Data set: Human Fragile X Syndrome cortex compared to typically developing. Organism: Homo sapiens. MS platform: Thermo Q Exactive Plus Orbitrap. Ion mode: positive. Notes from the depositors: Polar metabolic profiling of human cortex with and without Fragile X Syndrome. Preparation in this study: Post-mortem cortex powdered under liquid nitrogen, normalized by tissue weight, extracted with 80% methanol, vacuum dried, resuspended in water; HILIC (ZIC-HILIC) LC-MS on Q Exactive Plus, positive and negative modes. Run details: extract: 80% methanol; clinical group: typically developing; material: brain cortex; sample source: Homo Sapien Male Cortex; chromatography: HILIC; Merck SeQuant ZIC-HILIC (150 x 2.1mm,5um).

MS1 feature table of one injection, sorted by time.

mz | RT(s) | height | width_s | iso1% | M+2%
144.982 | 456 | 4.4e5 | 6 | - | -
277.089 | 456 | 3.3e5 | 15 | - | -
76.022 | 456 | 3.2e5 | 16 | - | -
218.048 | 456 | 1.5e5 | 17 | - | -
690.281 | 456 | 1.4e5 | 13 | - | -
333.213 | 456 | 1.4e5 | 16 | - | -
100.076 | 456 | 1.2e5 | 32 | - | -
218.973 | 456 | 1.1e5 | 17 | - | -
109.076 | 456 | 1.0e5 | 17 | - | -
183.186 | 456 | 9.4e4 | 15 | - | -
201.016 | 456 | 8.8e4 | 19 | - | -
140.126 | 456 | 7.3e4 | 20 | - | -
185.053 | 456 | 7.3e4 | 6 | - | -
132.089 | 456 | 7.2e4 | 13 | - | -
248.113 | 458 | 4.7e5 | 16 | - | -
236.113 | 458 | 4.6e5 | 23 | - | -
406.132 | 458 | 1.7e5 | 19 | - | -
300.165 | 458 | 1.3e5 | 16 | - | -
281.062 | 458 | 9.7e4 | 13 | - | -
233.063 | 459 | 6.5e5 | 14 | - | -
160.043 | 459 | 1.2e5 | 17 | - | -
220.969 | 459 | 6.7e4 | 7 | - | -
284.961 | 459 | 6.4e4 | 7 | - | -
192.087 | 461 | 7.2e5 | 17 | - | -
241.130 | 461 | 4.8e5 | 14 | - | -
112.112 | 461 | 2.7e5 | 95 | - | -
230.113 | 461 | 2.3e5 | 19 | - | -
263.074 | 461 | 2.3e5 | 14 | - | -
150.113 | 461 | 1.8e5 | 17 | - | -
309.042 | 461 | 1.5e5 | 9 | - | -
212.064 | 461 | 1.1e5 | 10 | - | -
213.084 | 461 | 9.9e4 | 9 | - | -
631.335 | 461 | 9.5e4 | 13 | - | -
260.172 | 462 | 7.2e5 | 20 | - | -
230.186 | 462 | 2.9e5 | 25 | - | -
222.043 | 462 | 2.5e5 | 14 | - | -
349.117 | 462 | 2.0e5 | 22 | - | -
658.656 | 462 | 1.9e5 | 7 | - | -
330.058 | 462 | 1.7e5 | 16 | - | -
105.001 | 462 | 1.7e5 | 14 | - | -
352.162 | 462 | 1.6e5 | 16 | - | -
208.064 | 462 | 1.6e5 | 13 | - | -
303.118 | 462 | 1.5e5 | 13 | - | -
130.050 | 462 | 1.1e5 | 33 | - | -
172.097 | 462 | 1.1e5 | 19 | - | -
183.086 | 464 | 5.6e5 | 14 | - | -
174.076 | 464 | 5.5e5 | 14 | - | -
129.055 | 464 | 3.4e5 | 26 | - | -
214.071 | 464 | 3.2e5 | 16 | - | -
165.076 | 464 | 2.8e5 | 12 | - | -
111.044 | 464 | 1.9e5 | 13 | - | -
284.197 | 464 | 1.6e5 | 40 | - | -
346.124 | 464 | 1.2e5 | 13 | - | -
352.117 | 464 | 1.2e5 | 14 | - | -
219.098 | 464 | 8.1e4 | 13 | - | -
147.169 | 464 | 7.7e4 | 17 | - | -
102.055 | 465 | 7.0e5 | 6 | - | -
337.160 | 465 | 3.4e5 | 12 | - | -
298.957 | 465 | 3.2e5 | 20 | - | -
304.086 | 465 | 1.5e5 | 16 | - | -
642.551 | 465 | 8.1e4 | 19 | - | -
308.091 | 466 | 3.4e5 | 48 | - | -
666.131 | 466 | 2.9e5 | 23 | - | -
295.096 | 466 | 2.2e5 | 14 | - | -
128.071 | 466 | 2.1e5 | 17 | - | -
287.060 | 466 | 2.0e5 | 10 | - | -
213.160 | 466 | 7.5e4 | 35 | - | -
272.124 | 468 | 5.9e5 | 17 | - | -
332.095 | 468 | 3.8e5 | 17 | - | -
241.031 | 468 | 2.8e5 | 24 | - | -
147.065 | 468 | 2.7e5 | 14 | - | -
273.108 | 468 | 2.2e5 | 13 | - | -
221.019 | 468 | 2.0e5 | 13 | - | -
146.081 | 468 | 1.5e5 | 16 | - | -
163.071 | 468 | 1.4e5 | 20 | - | -
101.060 | 468 | 1.3e5 | 14 | - | -
83.050 | 468 | 1.1e5 | 20 | - | -
215.223 | 468 | 8.8e4 | 19 | - | -
290.134 | 469 | 6.0e5 | 17 | - | -
448.174 | 469 | 5.7e5 | 13 | - | -
121.029 | 469 | 1.7e5 | 14 | - | -
589.198 | 469 | 1.6e5 | 11 | - | -
234.097 | 469 | 1.1e5 | 17 | - | -
258.155 | 471 | 4.8e5 | 19 | - | -
163.112 | 471 | 2.2e5 | 38 | - | -
219.134 | 471 | 2.1e5 | 19 | - | -
313.151 | 471 | 1.8e5 | 13 | - | -
537.194 | 472 | 6.5e5 | 19 | - | -
251.123 | 472 | 3.1e5 | 10 | - | -
361.087 | 474 | 6.7e5 | 17 | - | -
106.087 | 474 | 3.6e5 | 16 | - | -
93.045 | 474 | 2.8e5 | 6 | - | -
95.061 | 475 | 2.5e5 | 10 | - | -
283.110 | 476 | 5.4e5 | 19 | - | -
157.074 | 476 | 2.9e5 | 7 | - | -
249.155 | 478 | 6.1e5 | 28 | - | -
136.062 | 478 | 3.5e5 | 13 | - | -
257.977 | 479 | 3.5e5 | 17 | - | -
91.054 | 482 | 2.7e5 | 13 | - | -
72.056 | 485 | 4.7e5 | 10 | - | -
651.317 | 486 | 3.4e5 | 9 | - | -
520.249 | 486 | 3.1e5 | 10 | - | -
87.056 | 492 | 8.1e5 | 34 | - | -
87.079 | 492 | 5.4e5 | 20 | - | -
664.115 | 496 | 7.2e5 | 28 | - | -
264.143 | 496 | 5.9e5 | 20 | - | -
285.128 | 496 | 3.5e5 | 13 | - | -
349.073 | 498 | 3.1e5 | 16 | - | -
233.113 | 499 | 4.4e5 | 36 | - | -
173.092 | 503 | 3.1e5 | 14 | - | -
666.131 | 505 | 3.9e5 | 23 | - | -
220.081 | 506 | 2.8e5 | 10 | - | -
367.149 | 508 | 7.4e5 | 18 | 23 | -
171.076 | 508 | 5.4e5 | 14 | - | -
664.738 | 509 | 3.1e5 | 16 | - | -
315.142 | 509 | 2.7e5 | 27 | - | -
112.040 | 509 | 2.3e5 | 11 | - | -
301.187 | 509 | 2.2e5 | 13 | - | -
235.129 | 509 | 1.9e5 | 13 | - | -
108.012 | 511 | 6.6e5 | 13 | - | -
251.036 | 511 | 4.7e5 | 11 | - | -
711.863 | 511 | 3.1e5 | 16 | - | -
120.066 | 511 | 2.7e5 | 16 | - | -
237.164 | 511 | 1.6e5 | 23 | - | -
252.073 | 511 | 1.6e5 | 17 | - | -
148.004 | 512 | 2.9e5 | 14 | - | -
122.027 | 512 | 2.3e5 | 23 | - | -
127.022 | 512 | 2.2e5 | 11 | - | -
766.772 | 512 | 2.1e5 | 14 | - | -
114.111 | 512 | 1.5e5 | 18 | - | -
85.042 | 512 | 1.4e5 | 9 | - | -
147.072 | 513 | 6.1e5 | 6 | - | -
170.093 | 513 | 1.1e5 | 13 | - | -
201.160 | 515 | 1.7e5 | 21 | - | -
116.034 | 516 | 3.5e5 | 10 | - | -
238.082 | 516 | 1.2e5 | 14 | - | -
308.072 | 518 | 2.5e5 | 11 | - | -
87.041 | 518 | 2.1e5 | 13 | - | -
210.087 | 518 | 1.1e5 | 10 | - | -
104.081 | 519 | 2.7e5 | 18 | - | -
298.956 | 519 | 2.4e5 | 31 | - | -
444.210 | 519 | 1.7e5 | 7 | - | -
767.082 | 519 | 1.6e5 | 11 | - | -
290.080 | 520 | 2.3e5 | 21 | - | -
202.071 | 520 | 2.0e5 | 18 | - | -
266.123 | 520 | 1.4e5 | 14 | - | -
245.059 | 520 | 1.3e5 | 17 | - | -
388.341 | 520 | 1.2e5 | 7 | - | -
80.050 | 522 | 6.9e5 | 21 | - | -
233.059 | 522 | 4.8e5 | 23 | - | -
278.124 | 522 | 4.7e5 | 30 | - | -
523.146 | 522 | 2.8e5 | 17 | - | -
76.022 | 522 | 1.9e5 | 18 | - | -
261.108 | 523 | 7.7e5 | 20 | - | -
252.108 | 523 | 5.5e5 | 25 | - | -
288.119 | 523 | 3.5e5 | 24 | - | -
162.022 | 523 | 2.6e5 | 27 | - | -
263.054 | 523 | 1.8e5 | 18 | - | -
346.047 | 525 | 3.4e5 | 14 | - | -
184.047 | 525 | 2.8e5 | 14 | - | -
205.118 | 525 | 2.6e5 | 24 | - | -
767.237 | 525 | 2.0e5 | 17 | - | -
70.037 | 525 | 1.6e5 | 14 | - | -
291.064 | 525 | 1.6e5 | 17 | - | -
184.061 | 526 | 4.6e5 | 24 | - | -
79.042 | 526 | 4.2e5 | 24 | - | -
308.109 | 526 | 2.6e5 | 24 | - | -
491.156 | 526 | 2.4e5 | 11 | - | -
513.139 | 526 | 1.1e5 | 11 | - | -
130.086 | 526 | 1.1e5 | 7 | - | -
399.144 | 528 | 6.4e5 | 21 | - | -
87.047 | 528 | 2.9e5 | 11 | - | -
184.059 | 528 | 2.7e5 | 23 | - | -
320.037 | 528 | 2.6e5 | 25 | - | -
128.071 | 528 | 1.9e5 | 21 | - | -
150.027 | 528 | 1.1e5 | 6 | - | -
86.063 | 529 | 2.8e5 | 11 | - | -
86.058 | 529 | 2.3e5 | 10 | - | -
242.059 | 530 | 2.1e5 | 23 | - | -
104.077 | 530 | 1.7e5 | 16 | - | -
107.049 | 530 | 1.6e5 | 30 | - | -
104.063 | 530 | 1.3e5 | 17 | - | -
104.075 | 532 | 5.9e5 | 10 | - | -
148.080 | 532 | 3.7e5 | 36 | - | -
712.362 | 532 | 3.1e5 | 17 | - | -
184.097 | 532 | 3.0e5 | 23 | - | -
302.134 | 532 | 2.5e5 | 24 | - | -
184.154 | 532 | 2.3e5 | 18 | - | -
421.110 | 532 | 1.7e5 | 11 | - | -
206.055 | 533 | 6.4e5 | 24 | - | -
399.129 | 533 | 6.2e5 | 17 | - | -
131.034 | 533 | 4.0e5 | 23 | - | -
767.006 | 533 | 3.3e5 | 8 | - | -
222.029 | 533 | 2.0e5 | 17 | - | -
453.100 | 533 | 1.6e5 | 13 | - | -
166.086 | 533 | 1.4e5 | 16 | - | -
130.055 | 535 | 2.9e5 | 10 | - | -
247.092 | 535 | 1.7e5 | 10 | - | -
246.156 | 535 | 1.6e5 | 33 | - | -
132.102 | 536 | 7.9e5 | 199 | - | -
